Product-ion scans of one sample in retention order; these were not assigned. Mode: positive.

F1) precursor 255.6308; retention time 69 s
195.1122: 100
110.0720: 31
235.1208: 15
167.1191: 14
197.1266: 13
196.1143: 13
84.0802: 10
194.1280: 9
234.1266: 8
86.0954: 8
120.0837: 8
116.0736: 7
140.0782: 6
84.0457: 6
98.0616: 6
251.1505: 6
129.1012: 5
156.0781: 5

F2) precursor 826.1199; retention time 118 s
622.0291: 100
188.0703: 36
623.0367: 17
205.0981: 16
189.0732: 8
624.0333: 3
146.0622: 3
206.0982: 3
540.0100: 3

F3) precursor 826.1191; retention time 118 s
622.0297: 100
188.0709: 41
205.0985: 16
623.0350: 14
189.0740: 4
540.0132: 3
624.0369: 2
146.0622: 2

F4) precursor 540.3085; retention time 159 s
215.1395: 100
200.1397: 62
86.0969: 20
155.1180: 15
308.1975: 13
216.1407: 12
228.1348: 12
537.3038: 9
201.1439: 8
409.2473: 8
391.2360: 7
183.1118: 6
316.1845: 5
312.1918: 5
502.2547: 5
294.1838: 5
141.1022: 4
171.1135: 4

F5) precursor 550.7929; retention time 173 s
230.1141: 100
337.2232: 32
365.2195: 27
217.1338: 17
213.0876: 17
136.0768: 16
235.1449: 15
183.1500: 14
245.1293: 12
155.0826: 12
252.1335: 10
439.1951: 10
399.2011: 10
231.1162: 10
338.2283: 9
263.1404: 8
366.2190: 7
133.0609: 6

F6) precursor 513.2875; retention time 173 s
245.1138: 100
171.1491: 27
455.2660: 24
342.1811: 23
472.2936: 15
427.2703: 14
120.0818: 13
246.1167: 11
217.1341: 11
456.2672: 8
358.2128: 7
199.1448: 7
209.0924: 6
227.1031: 6
195.1129: 6
486.2719: 6
355.1613: 5
343.1837: 5

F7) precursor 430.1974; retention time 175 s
380.6646: 100
381.1651: 53
310.1602: 46
430.1945: 43
86.0979: 14
381.6674: 13
310.6653: 11
316.1440: 10
205.0937: 9
330.1424: 9
120.0801: 8
270.1293: 8
382.6509: 8
407.1992: 7
371.6566: 7
382.1715: 7
84.0461: 6
405.1862: 6

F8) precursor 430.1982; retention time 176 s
380.6644: 100
430.1988: 33
381.1646: 32
310.1601: 24
316.1417: 21
86.0955: 18
381.6738: 13
365.6778: 10
407.1941: 10
310.6675: 9
102.0539: 6
263.1434: 6
317.1457: 6
84.0448: 6
312.1384: 6
195.0795: 6
330.1422: 5
287.1550: 5

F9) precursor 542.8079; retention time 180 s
263.1402: 100
360.1898: 44
212.1031: 33
361.1982: 28
518.2336: 26
213.1590: 22
229.1532: 19
503.7230: 19
215.1358: 19
296.1979: 18
167.1167: 17
337.2243: 17
201.0907: 16
86.0977: 14
214.1567: 13
264.1433: 13
461.6894: 13
518.7289: 13

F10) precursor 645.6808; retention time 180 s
344.1799: 100
644.0088: 72
583.3237: 67
584.3271: 53
455.2690: 51
213.1238: 49
326.1713: 49
227.1030: 46
226.1222: 41
342.1776: 37
86.0977: 27
345.1868: 26
199.1094: 25
279.1726: 24
343.1812: 23
173.1256: 22
427.2664: 22
245.1309: 20

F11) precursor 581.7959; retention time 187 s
581.7939: 100
532.7595: 74
532.2583: 74
482.7312: 53
171.1490: 36
533.2640: 28
523.7540: 23
396.2067: 23
120.0798: 18
573.2773: 17
410.2063: 16
433.6982: 16
433.1929: 14
342.1829: 12
86.0953: 12
458.2522: 12
411.2017: 11
492.1912: 11

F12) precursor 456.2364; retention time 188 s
136.0759: 100
235.1459: 43
383.2317: 11
405.2108: 10
137.0776: 7
439.1953: 6
120.0836: 5
227.1046: 5
217.1340: 5
296.1568: 4
430.1904: 4
292.1288: 4
86.0990: 4
410.8293: 3
383.1974: 3
406.2233: 3
154.9493: 3
375.0959: 3

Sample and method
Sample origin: Cutibacterium acnes
Acquired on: maXis
Study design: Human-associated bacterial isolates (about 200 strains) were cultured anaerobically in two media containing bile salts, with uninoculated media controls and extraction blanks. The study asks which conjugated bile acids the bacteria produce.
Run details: material: bacterial culture; medium: reinforced clostridial medium with bile salts; extract: methanol; time: 72 h anaerobic incubation; method: polar C18 reverse phase, positive ESI, maXis Q-ToF; strain: Propionibacterium acnes HL002PA1
Dataset: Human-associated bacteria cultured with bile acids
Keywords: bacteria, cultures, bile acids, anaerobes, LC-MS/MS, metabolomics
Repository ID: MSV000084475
